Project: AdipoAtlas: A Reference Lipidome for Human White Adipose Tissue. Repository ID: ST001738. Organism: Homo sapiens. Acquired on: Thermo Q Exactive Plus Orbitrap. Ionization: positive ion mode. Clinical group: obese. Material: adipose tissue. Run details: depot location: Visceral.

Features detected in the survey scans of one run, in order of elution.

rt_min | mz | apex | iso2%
3.29 | 200.093 | 7.1e5 | -
3.29 | 173.082 | 6.3e5 | -
3.29 | 164.101 | 5.7e5 | -
3.29 | 160.087 | 5.1e5 | -
3.29 | 191.093 | 4.9e5 | -
3.30 | 405.196 | 1.5e6 | -
3.30 | 167.093 | 1.4e6 | -
3.30 | 652.412 | 1.3e6 | -
3.30 | 741.388 | 8.6e5 | -
3.30 | 657.367 | 8.4e5 | -
3.30 | 368.425 | 8.0e5 | -
3.30 | 231.135 | 7.6e5 | -
3.30 | 736.433 | 7.1e5 | -
3.30 | 323.181 | 6.6e5 | -
3.30 | 216.124 | 6.6e5 | -
3.30 | 212.118 | 5.7e5 | -
3.30 | 235.012 | 5.2e5 | -
3.30 | 201.997 | 5.1e5 | -
3.31 | 199.999 | 2.8e6 | -
3.31 | 165.051 | 1.8e6 | 18
3.31 | 183.062 | 1.5e6 | 16
3.32 | 211.012 | 2.8e6 | -
3.32 | 158.973 | 1.6e6 | -
3.32 | 202.994 | 1.5e6 | -
3.32 | 176.023 | 8.0e5 | -
3.32 | 193.986 | 7.5e5 | -
3.32 | 203.996 | 6.3e5 | -
3.32 | 383.214 | 6.1e5 | -
3.32 | 161.968 | 6.0e5 | -
3.32 | 300.290 | 6.0e5 | -
3.32 | 201.072 | 5.9e5 | -
3.32 | 609.401 | 4.9e5 | -
3.32 | 453.344 | 4.9e5 | -
3.38 | 175.985 | 3.1e6 | 37
3.38 | 231.116 | 1.5e6 | -
3.38 | 176.023 | 9.1e5 | -
3.38 | 217.050 | 6.7e5 | -
3.38 | 176.983 | 5.8e5 | -
3.38 | 242.284 | 5.6e5 | -
3.44 | 475.326 | 7.9e5 | -
